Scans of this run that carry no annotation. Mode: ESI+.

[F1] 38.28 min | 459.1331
|ProductMz|Abundance (%)|
|:-:|:-:|
|149.0446|4|
|163.0602|19|
|181.0706|2|
|221.0839|11|
|237.0787|100|
|239.0945|2|
|266.9986|3|
|281.0503|6|
|285.0092|3|
|299.0610|3|
|355.0687|10|

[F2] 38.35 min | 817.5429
|ProductMz|Abundance (%)|
|:-:|:-:|
|219.0790|9|
|507.3135|2|
|576.2224|74|
|632.2609|100|
|687.6940|4|
|688.3867|17|

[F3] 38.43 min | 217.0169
|ProductMz|Abundance (%)|
|:-:|:-:|
|93.1272|3|
|107.0554|3|
|111.1526|7|
|115.0932|3|
|123.1472|4|
|128.9723|10|
|143.0258|3|
|145.0281|2|
|147.1228|4|
|155.0961|50|
|157.0199|100|
|158.0868|15|
|159.0862|3|
|161.1131|5|
|171.0657|3|
|173.0836|58|
|175.1553|20|
|175.8803|14|
|189.0697|7|
|198.1800|2|
|199.0662|49|
|200.1524|6|

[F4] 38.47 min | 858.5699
|ProductMz|Abundance (%)|
|:-:|:-:|
|184.1147|21|
|485.3602|19|
|504.3439|24|
|516.6145|17|
|574.5956|13|
|598.7325|15|
|618.6450|14|
|643.4144|14|
|659.7645|76|
|672.6632|14|
|673.7607|86|
|674.5917|21|
|685.7106|17|
|696.6682|16|
|739.6562|16|
|770.7106|35|
|771.6744|100|
|773.7294|71|
|786.2478|29|
|789.1091|16|
|798.9097|51|
|799.6790|26|
|800.7255|13|
|814.8307|30|
|822.6716|32|
|830.4263|17|
|840.7030|79|
|841.6405|88|

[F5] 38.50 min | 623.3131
|ProductMz|Abundance (%)|
|:-:|:-:|
|184.0729|15|
|185.0771|2|
|215.1432|3|
|216.1451|3|
|223.0508|3|
|224.0536|2|
|244.1765|2|
|271.2060|6|
|272.2083|7|
|273.2114|7|
|279.1137|5|
|280.1165|5|
|281.1193|2|
|335.1759|5|
|336.1794|8|
|337.1825|5|
|378.0940|2|
|433.1528|9|
|434.1559|17|
|435.1554|5|
|454.1265|4|
|455.1269|3|
|509.1780|2|
|510.1873|7|
|511.1897|15|
|566.2449|2|
|567.2515|4|
|623.3145|100|

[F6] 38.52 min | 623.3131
|ProductMz|Abundance (%)|
|:-:|:-:|
|183.9764|7|
|216.0753|3|
|241.1826|5|
|242.1959|5|
|244.1476|2|
|271.2245|7|
|272.2250|10|
|273.2063|4|
|279.1235|4|
|335.2277|7|
|336.1875|10|
|337.1030|8|
|433.2821|5|
|434.1796|9|
|435.2628|7|
|454.1817|3|
|455.1544|3|
|509.2322|5|
|510.1934|19|
|511.2135|32|
|538.0572|3|
|551.5980|2|
|559.4523|4|
|565.3331|6|
|566.2866|30|
|567.2402|100|
|605.4749|9|
|606.5222|2|

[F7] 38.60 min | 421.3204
|ProductMz|Abundance (%)|
|:-:|:-:|
|71.0344|8|
|72.0786|10|
|109.0397|5|
|127.0257|58|
|128.0800|48|
|129.1547|15|
|151.0950|7|
|163.1433|5|
|275.2177|30|
|276.1740|62|
|277.1472|65|
|281.3061|5|
|289.6902|5|
|294.2830|25|
|295.1614|22|
|319.2704|5|
|321.1736|7|
|333.3010|5|
|337.2690|5|
|355.3358|11|
|361.1950|9|
|362.1434|5|
|363.2737|8|
|365.4359|5|
|378.4424|5|
|385.4364|10|
|403.3938|100|
|404.4480|11|

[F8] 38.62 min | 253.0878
|ProductMz|Abundance (%)|
|:-:|:-:|
|59.0568|19|
|96.9959|3|
|123.1154|10|
|129.0048|7|
|137.1746|6|
|138.0746|7|
|139.0597|5|
|141.1227|4|
|151.0270|8|
|155.1646|3|
|167.1665|2|
|169.1053|9|
|175.0178|7|
|177.2103|4|
|178.2066|5|
|179.2049|3|
|193.0372|50|
|195.0653|58|
|196.2365|13|
|210.0744|2|
|211.0558|64|
|217.2025|18|
|235.1921|100|
|236.2112|17|

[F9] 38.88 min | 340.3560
|ProductMz|Abundance (%)|
|:-:|:-:|
|97.0463|3|
|112.9804|3|
|136.1092|5|
|150.0889|4|
|168.1088|4|
|178.0981|4|
|193.1118|3|
|195.2226|3|
|196.9891|5|
|199.2067|3|
|209.1845|4|
|220.1329|3|
|221.2462|5|
|228.0816|3|
|249.1107|4|
|265.1334|4|
|280.1823|4|
|281.3004|5|
|284.2854|10|
|285.2439|4|
|294.3052|5|
|298.2637|4|
|304.2829|9|
|305.3568|31|
|322.2657|37|
|323.2683|100|
|324.3114|3|
|324.9844|11|

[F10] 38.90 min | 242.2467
|ProductMz|Abundance (%)|
|:-:|:-:|
|88.0929|5|
|100.1216|4|
|111.1500|4|
|124.1290|2|
|125.1028|5|
|136.1540|5|
|138.0405|11|
|146.1542|3|
|149.0257|3|
|150.1350|3|
|153.0832|3|
|165.1251|6|
|168.0484|9|
|169.0472|8|
|170.1053|8|
|172.2074|4|
|180.1174|7|
|184.1899|13|
|187.1280|3|
|196.2344|17|
|196.9235|4|
|197.9579|10|
|200.2487|11|
|206.2636|15|
|224.1439|100|
|225.1960|93|
|226.0710|5|
|229.9157|3|

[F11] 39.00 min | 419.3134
|ProductMz|Abundance (%)|
|:-:|:-:|
|71.0685|12|
|85.0575|28|
|99.1176|2|
|113.0276|6|
|127.0272|88|
|141.0524|7|
|148.9352|16|
|167.0306|3|
|261.0723|10|
|275.0599|100|
|279.2235|2|
|289.0723|9|
|293.1422|51|
|307.2297|2|
|401.3872|4|

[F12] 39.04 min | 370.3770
|ProductMz|Abundance (%)|
|:-:|:-:|
|95.0698|5|
|98.1331|4|
|109.0575|4|
|111.1183|4|
|194.9927|19|
|196.1092|3|
|201.9429|6|
|203.1974|3|
|278.3243|3|
|289.0540|4|
|295.0266|10|
|296.2747|6|
|300.2907|13|
|311.2263|12|
|312.1019|4|
|313.0991|7|
|314.3578|18|
|315.3135|4|
|324.3149|3|
|328.1657|9|
|329.0399|58|
|334.3664|3|
|335.2812|3|
|352.3474|100|
|353.1742|28|
|355.1911|5|
|362.1299|6|
|370.3727|54|

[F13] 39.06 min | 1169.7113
|ProductMz|Abundance (%)|
|:-:|:-:|
|644.5174|29|
|656.6866|38|
|768.5459|32|
|769.8661|44|
|798.9380|44|
|897.6100|56|
|928.3898|28|
|1029.4747|26|
|1073.5479|27|
|1083.0148|38|
|1084.6478|53|
|1087.7335|35|
|1092.4701|70|
|1096.7170|54|
|1104.5819|53|
|1109.4523|27|
|1110.5286|26|
|1111.8948|26|
|1116.4200|39|
|1125.8118|21|
|1127.5363|77|
|1133.8092|23|
|1140.8792|79|
|1147.5140|56|
|1148.2748|100|
|1150.0381|64|
|1151.6913|73|
|1152.7975|36|

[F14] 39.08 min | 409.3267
|ProductMz|Abundance (%)|
|:-:|:-:|
|95.0609|4|
|111.1163|3|
|123.0781|5|
|125.1151|4|
|137.1675|5|
|139.0435|5|
|151.0934|9|
|157.0293|5|
|179.2253|3|
|193.2457|5|
|207.0470|4|
|221.2431|4|
|249.2899|4|
|265.2853|4|
|277.1188|3|
|279.1823|6|
|283.2910|3|
|297.1666|5|
|307.3627|4|
|324.0966|4|
|349.2770|10|
|351.2036|5|
|365.3063|5|
|367.2872|4|
|373.3393|22|
|374.4543|13|
|391.3287|100|
|392.2687|6|

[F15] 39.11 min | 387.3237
|ProductMz|Abundance (%)|
|:-:|:-:|
|173.1349|7|
|201.0820|100|
|202.0683|9|
|219.0875|9|
|255.2996|5|
|313.1220|3|
|326.9646|4|
|331.3363|2|
|341.3972|3|
|342.8843|3|
|351.2766|2|
|369.3503|79|
|370.3423|7|

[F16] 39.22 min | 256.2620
|ProductMz|Abundance (%)|
|:-:|:-:|
|71.0407|2|
|81.0724|3|
|100.0521|2|
|102.0610|9|
|109.0606|4|
|114.0859|3|
|116.0631|4|
|123.0507|6|
|128.9563|7|
|137.0250|5|
|140.1268|6|
|150.1304|4|
|155.1772|2|
|172.0974|4|
|192.1581|3|
|195.1812|6|
|196.2027|11|
|197.0851|8|
|198.2351|6|
|214.2195|10|
|220.2428|23|
|221.2710|18|
|238.2656|59|
|239.2747|100|

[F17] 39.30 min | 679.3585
|ProductMz|Abundance (%)|
|:-:|:-:|
|184.0205|20|
|255.2507|13|
|292.2222|11|
|362.3301|10|
|366.3178|16|
|397.4032|13|
|457.1259|10|
|559.5886|11|
|592.7396|12|
|593.8480|21|
|595.1586|37|
|603.5945|14|
|611.2103|11|
|616.2689|22|
|617.6559|10|
|618.7567|12|
|619.5900|70|
|621.4379|41|
|623.4716|11|
|635.3787|10|
|641.5629|10|
|643.4385|24|
|657.5157|12|
|661.2676|99|
|662.0299|18|
|662.6801|100|
|669.9810|13|
|670.6414|12|

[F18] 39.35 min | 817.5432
|ProductMz|Abundance (%)|
|:-:|:-:|
|184.0372|6|
|283.0398|6|
|381.3116|12|
|431.3288|17|
|457.2614|29|
|459.3647|57|
|463.3966|6|
|479.3314|100|
|481.3232|30|
|507.3142|31|
|535.5981|7|
|576.3870|21|
|632.4877|45|
|688.3762|71|
|732.6081|7|
|733.3654|12|
|744.3713|63|
|755.8051|12|
|757.2198|15|
|757.8826|7|
|773.8759|7|
|775.7266|6|
|782.7981|6|
|797.1900|11|
|799.6734|39|
|800.6719|38|
|808.1654|7|
|817.5446|73|

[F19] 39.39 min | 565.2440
|ProductMz|Abundance (%)|
|:-:|:-:|
|215.2157|3|
|241.2360|4|
|271.2032|11|
|279.1798|5|
|335.1626|15|
|371.0996|4|
|453.2538|7|
|480.0707|4|
|480.9979|2|
|491.4798|2|
|505.6077|7|
|507.5253|4|
|509.2504|100|
|529.4888|4|
|546.7047|7|
|547.5164|27|
|548.5370|11|

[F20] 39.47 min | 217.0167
|ProductMz|Abundance (%)|
|:-:|:-:|
|114.0944|5|
|115.1239|5|
|155.0236|37|
|157.0483|100|
|157.9586|9|
|173.0486|59|
|173.8977|4|
|175.2123|6|
|176.0835|10|
|189.2302|5|
|199.0291|62|
|199.9710|3|

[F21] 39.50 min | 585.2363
|ProductMz|Abundance (%)|
|:-:|:-:|
|211.1175|28|
|339.9471|20|
|566.8666|8|
|568.1047|100|

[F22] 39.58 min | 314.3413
|ProductMz|Abundance (%)|
|:-:|:-:|
|296.3239|100|

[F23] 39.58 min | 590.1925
|ProductMz|Abundance (%)|
|:-:|:-:|
|104.1056|8|
|128.9528|10|
|132.1331|6|
|133.0857|11|
|276.1640|6|
|291.2270|8|
|330.8127|6|
|341.8752|6|
|367.3519|5|
|367.3766|5|
|590.1942|100|

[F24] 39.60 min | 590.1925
|ProductMz|Abundance (%)|
|:-:|:-:|
|195.0113|4|
|447.3238|7|
|449.4971|3|
|458.2753|4|
|459.3172|4|
|473.3708|3|
|490.3855|3|
|501.6755|5|
|502.5677|17|
|503.3317|3|
|505.1501|15|
|508.9689|5|
|513.5210|7|
|515.6943|3|
|527.2992|6|
|529.7416|5|
|530.6080|8|
|532.6022|7|
|544.4493|4|
|545.9212|10|
|554.1324|7|
|555.3982|7|
|558.6475|4|
|564.9396|3|
|568.2504|4|
|571.5729|35|
|572.5381|65|
|573.4901|100|

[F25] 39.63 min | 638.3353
|ProductMz|Abundance (%)|
|:-:|:-:|
|111.0397|3|
|183.1699|3|
|188.8362|3|
|272.1506|3|
|337.0237|5|
|380.7881|3|
|393.0859|11|
|394.0873|7|
|417.0249|3|
|525.1774|11|
|526.1816|28|
|581.2436|13|
|582.2441|100|
|593.5714|3|

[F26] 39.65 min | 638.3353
|ProductMz|Abundance (%)|
|:-:|:-:|
|526.1865|4|
|553.2556|2|
|581.2592|13|
|582.3259|100|
|620.5476|7|
|621.5193|7|

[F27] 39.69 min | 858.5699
|ProductMz|Abundance (%)|
|:-:|:-:|
|183.9524|28|
|255.1655|14|
|485.4123|12|
|659.8367|47|
|673.6559|68|
|724.2010|12|
|739.5294|11|
|744.5191|25|
|760.3066|26|
|763.9070|11|
|769.6271|13|
|771.4359|100|
|772.0908|21|
|773.3163|59|
|774.3459|41|
|779.0736|15|
|793.4807|11|
|794.6569|24|
|798.4225|24|
|799.6835|22|
|812.6802|11|
|815.5162|19|
|823.7917|12|
|827.0141|25|
|828.5555|17|
|836.0377|11|
|840.6820|73|
|841.8194|17|

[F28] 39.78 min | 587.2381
|ProductMz|Abundance (%)|
|:-:|:-:|
|211.1180|23|
|212.1427|7|
|213.2102|7|
|228.1845|3|
|340.0651|5|
|340.9234|4|
|342.0818|20|
|454.8419|4|
|468.3194|3|
|473.5430|2|
|474.5003|6|
|475.4241|7|
|499.3826|3|
|502.1358|3|
|513.4366|2|
|527.4128|6|
|528.4582|6|
|529.2913|3|
|541.6147|4|
|542.7840|3|
|543.8633|3|
|551.5956|3|
|552.4714|3|
|561.1876|3|
|567.8791|2|
|568.8453|21|
|569.5735|35|
|570.2189|100|

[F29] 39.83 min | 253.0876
|ProductMz|Abundance (%)|
|:-:|:-:|
|95.1095|3|
|109.1188|4|
|113.0458|2|
|123.0941|9|
|129.0247|3|
|137.0345|7|
|138.0918|12|
|139.0941|4|
|141.0822|2|
|147.0720|3|
|150.9721|2|
|165.2116|5|
|168.9879|16|
|175.0640|4|
|177.1488|5|
|178.1519|4|
|179.1759|6|
|192.9722|31|
|194.1328|4|
|195.0672|38|
|196.1812|15|
|199.1766|4|
|211.0924|67|
|217.1869|11|
|218.1974|4|
|225.1735|3|
|235.1618|100|
|236.1612|17|

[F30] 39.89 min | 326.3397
|ProductMz|Abundance (%)|
|:-:|:-:|
|139.0211|4|
|175.1064|10|
|181.1416|4|
|182.1948|5|
|183.1056|5|
|197.0836|4|
|207.1607|5|
|238.1650|7|
|240.8812|9|
|242.0813|4|
|250.1129|6|
|251.0103|52|
|252.2970|8|
|253.1554|4|
|264.2707|4|
|265.2774|10|
|266.0576|23|
|267.0916|19|
|269.1780|5|
|272.2716|7|
|281.1803|6|
|284.2564|12|
|285.1630|5|
|290.2784|20|
|291.2569|6|
|298.3716|7|
|308.2610|100|
|309.2889|34|

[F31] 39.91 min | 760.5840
|ProductMz|Abundance (%)|
|:-:|:-:|
|183.9968|100|
|281.1286|2|
|283.0861|2|
|476.0894|2|
|496.3649|4|
|504.5427|3|
|505.3154|3|
|522.4353|3|
|619.6891|2|
|675.4596|3|
|717.2636|2|
|742.5842|18|
|743.6097|5|

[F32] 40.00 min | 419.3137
|ProductMz|Abundance (%)|
|:-:|:-:|
|71.0520|7|
|85.0610|20|
|127.0028|66|
|141.0780|2|
|148.9142|20|
|261.1054|4|
|275.0479|100|
|289.0604|4|
|293.1083|42|
|401.3484|3|

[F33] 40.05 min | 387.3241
|ProductMz|Abundance (%)|
|:-:|:-:|
|148.9806|2|
|173.0164|14|
|201.0391|100|
|201.9912|6|
|217.1964|3|
|219.2026|7|
|225.1080|2|
|255.1306|3|
|295.2088|2|
|303.1195|2|
|313.3030|2|
|327.2074|5|
|331.1996|6|
|352.4252|6|
|369.2676|15|
|370.3204|15|

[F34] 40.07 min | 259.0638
|ProductMz|Abundance (%)|
|:-:|:-:|
|114.9133|6|
|151.0806|2|
|156.9598|9|
|163.8941|2|
|186.9711|2|
|217.0172|10|
|259.0645|100|

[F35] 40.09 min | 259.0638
|ProductMz|Abundance (%)|
|:-:|:-:|
|72.0844|10|
|123.0925|8|
|127.9413|6|
|136.1747|12|
|147.0612|41|
|149.0685|6|
|151.0736|7|
|157.0214|17|
|163.1150|12|
|175.1472|10|
|177.0908|10|
|181.1547|5|
|185.0898|32|
|189.1694|8|
|195.1873|7|
|198.2125|8|
|199.1501|45|
|199.9541|18|
|201.1983|20|
|202.0956|6|
|205.0626|5|
|213.1960|24|
|217.0873|100|
|217.9286|9|
|240.2188|22|
|241.1304|66|
|242.0731|46|
|257.2406|7|

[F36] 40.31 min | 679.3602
|ProductMz|Abundance (%)|
|:-:|:-:|
|184.0852|21|
|259.0190|13|
|337.2081|10|
|367.2043|13|
|373.3415|12|
|485.3885|12|
|523.4517|14|
|547.4476|10|
|561.4941|12|
|569.6370|12|
|575.7460|10|
|578.5129|12|
|590.0576|10|
|594.6749|30|
|603.4117|12|
|618.8386|35|
|619.7543|49|
|620.6368|19|
|621.6277|44|
|623.4559|21|
|634.6920|28|
|635.7493|12|
|643.5441|23|
|656.9033|10|
|660.4252|25|
|661.5064|100|
|662.4650|90|
|664.1563|15|

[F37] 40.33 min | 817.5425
|ProductMz|Abundance (%)|
|:-:|:-:|
|183.9430|4|
|311.3253|3|
|431.3705|6|
|459.2936|22|
|461.2719|4|
|462.2971|3|
|463.4973|4|
|464.3481|4|
|479.2043|54|
|481.4241|7|
|505.2709|18|
|507.3395|16|
|632.5286|29|
|687.1027|3|
|688.3524|100|
|699.8820|4|
|704.1226|5|
|732.3433|7|
|733.2573|7|
|744.4702|31|
|757.4559|6|
|758.4720|4|
|759.4557|6|
|774.2849|5|
|785.6519|8|
|786.6216|4|
|799.5986|23|
|800.6432|21|

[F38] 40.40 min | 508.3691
|ProductMz|Abundance (%)|
|:-:|:-:|
|314.3105|100|
|448.2206|3|
|450.1237|3|
|451.1071|4|
|453.1027|10|
|459.1710|5|
|472.5299|3|
|490.4282|14|
|491.2545|17|

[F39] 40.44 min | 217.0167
|ProductMz|Abundance (%)|
|:-:|:-:|
|62.0059|2|
|115.0498|5|
|129.0069|4|
|135.1615|3|
|155.1261|41|
|157.0532|100|
|158.0354|8|
|161.1246|8|
|171.0829|2|
|173.0615|41|
|175.0953|5|
|176.0147|10|
|199.0493|46|
|200.1496|7|

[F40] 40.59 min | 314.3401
|ProductMz|Abundance (%)|
|:-:|:-:|
|296.3174|85|
|314.3439|100|

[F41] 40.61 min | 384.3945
|ProductMz|Abundance (%)|
|:-:|:-:|
|103.0749|100|
|121.1002|10|
|128.9529|25|
|144.8354|7|
|265.0895|9|
|291.1448|9|
|323.3291|77|
|366.3745|16|

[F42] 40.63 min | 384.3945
|ProductMz|Abundance (%)|
|:-:|:-:|
|103.0024|22|
|131.1056|4|
|145.0545|7|
|174.9782|17|
|175.8596|4|
|209.2424|4|
|251.2405|6|
|255.2734|6|
|266.3361|5|
|271.3300|12|
|287.2633|4|
|297.2972|8|
|299.0525|6|
|299.9745|8|
|301.1049|4|
|313.3792|4|
|323.3674|56|
|324.2205|14|
|325.2957|10|
|326.1571|7|
|337.2946|17|
|338.2998|12|
|341.3537|6|
|348.4288|9|
|349.2438|6|
|354.3827|7|
|366.3587|100|
|367.3796|48|

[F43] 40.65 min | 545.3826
|ProductMz|Abundance (%)|
|:-:|:-:|
|195.1316|7|
|211.2303|10|
|262.9435|6|
|323.1701|6|
|355.1288|7|
|359.3709|9|
|413.3357|7|
|417.4016|7|
|457.5430|19|
|460.1084|12|
|460.9807|12|
|469.5607|7|
|485.4316|32|
|487.1036|25|
|488.2908|14|
|489.3868|5|
|493.0295|6|
|500.3801|6|
|501.5788|20|
|503.6096|7|
|509.4483|13|
|510.5150|6|
|513.5197|10|
|517.4600|6|
|526.6730|15|
|527.5877|100|
|528.4342|19|
|536.5504|10|

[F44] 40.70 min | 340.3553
|ProductMz|Abundance (%)|
|:-:|:-:|
|81.1146|6|
|81.9973|3|
|85.0794|3|
|95.0476|5|
|96.0841|5|
|96.9885|8|
|98.0925|3|
|125.0726|3|
|138.9192|2|
|153.2004|4|
|178.1679|2|
|182.1779|2|
|247.2853|3|
|248.2733|7|
|250.2642|4|
|252.3064|3|
|265.2701|4|
|266.2751|14|
|267.2128|11|
|268.2713|35|
|280.2426|4|
|284.3141|100|
|286.3014|95|
|294.2467|3|
|296.3677|17|
|298.2900|3|
|322.3172|15|
|323.2895|18|

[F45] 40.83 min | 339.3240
|ProductMz|Abundance (%)|
|:-:|:-:|
|95.0850|31|
|97.1007|22|
|103.0750|3|
|107.0852|2|
|109.1008|25|
|111.1164|13|
|121.1011|5|
|123.1165|16|
|125.0959|3|
|125.1319|3|
|135.1165|8|
|137.1323|8|
|139.1112|3|
|149.1323|5|
|151.1481|5|
|153.1268|3|
|163.1480|3|
|165.1637|2|
|177.1629|2|
|181.1588|3|
|247.2409|4|
|249.2575|6|
|265.2516|4|
|267.2678|24|
|285.2783|79|
|304.3086|3|
|322.3190|4|
|339.3218|100|

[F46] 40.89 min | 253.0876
|ProductMz|Abundance (%)|
|:-:|:-:|
|58.0426|4|
|58.9866|21|
|111.1241|5|
|123.0652|7|
|125.0420|4|
|137.0960|4|
|138.1174|8|
|139.0531|3|
|149.0464|5|
|151.0120|8|
|169.0218|10|
|175.1198|9|
|177.0892|3|
|178.1037|6|
|181.0157|3|
|192.9946|55|
|194.2092|3|
|194.9738|66|
|196.1754|24|
|197.1434|4|
|207.1608|10|
|208.1353|3|
|210.9837|69|
|217.2213|16|
|218.1865|5|
|225.2573|4|
|235.1593|100|
|236.2221|14|

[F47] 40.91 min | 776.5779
|ProductMz|Abundance (%)|
|:-:|:-:|
|184.0220|100|
|184.8644|3|
|512.5015|3|
|577.7316|10|
|591.6014|16|
|614.5383|6|
|758.6496|85|
|759.7443|5|

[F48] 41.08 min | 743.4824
|ProductMz|Abundance (%)|
|:-:|:-:|
|119.0339|5|
|120.9657|69|
|164.9210|6|
|184.0727|30|
|188.1517|5|
|195.0017|11|
|212.9951|5|
|285.2419|43|
|311.2572|100|
|313.2728|96|
|333.2404|6|
|339.2889|38|
|395.4467|5|
|405.2020|30|
|431.2153|63|
|433.2311|39|
|459.2465|51|
|560.4933|19|
|584.1601|6|
|644.0564|5|

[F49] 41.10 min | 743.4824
|ProductMz|Abundance (%)|
|:-:|:-:|
|285.3073|3|
|311.3475|8|
|313.2855|8|
|333.3106|3|
|339.3883|3|
|405.2324|37|
|431.2731|100|
|432.2922|3|
|433.2975|80|
|434.1909|2|
|459.2734|59|
|473.4777|4|
|597.7443|2|
|613.5904|2|
|658.3466|7|
|659.2443|10|
|671.9771|3|
|680.3718|2|
|683.6264|11|
|684.5636|22|
|685.4032|7|
|690.3319|3|
|699.8021|4|
|708.7159|3|
|725.5585|25|
|726.5917|4|
|735.1564|3|

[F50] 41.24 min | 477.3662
|ProductMz|Abundance (%)|
|:-:|:-:|
|105.0886|20|
|123.1168|25|
|125.1670|19|
|128.9530|100|
|129.1212|25|
|274.2726|17|
|339.0873|19|
|360.3415|22|
|368.3951|20|
|459.4230|46|

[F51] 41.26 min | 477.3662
|ProductMz|Abundance (%)|
|:-:|:-:|
|179.0042|4|
|295.2308|4|
|336.3622|4|
|337.2893|3|
|341.2078|4|
|346.4179|3|
|390.3495|8|
|392.1079|8|
|393.1046|9|
|403.4286|5|
|405.3866|5|
|406.3654|3|
|407.3870|4|
|417.1850|23|
|418.1896|12|
|419.2875|12|
|420.3549|5|
|421.3499|5|
|431.4610|3|
|432.6604|8|
|433.4215|10|
|441.2403|5|
|443.1737|4|
|445.4401|4|
|459.4398|100|
|460.3448|59|
|461.7667|6|
|469.1279|6|

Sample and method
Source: Homo sapiens
Acquired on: LTQ Orbitrap Velos
This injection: treatment: MERS-CoV delta35 mutant infection; time: 3 hours; method: lipidomics, positive mode; material: Calu-3 2B4 cells
Dataset: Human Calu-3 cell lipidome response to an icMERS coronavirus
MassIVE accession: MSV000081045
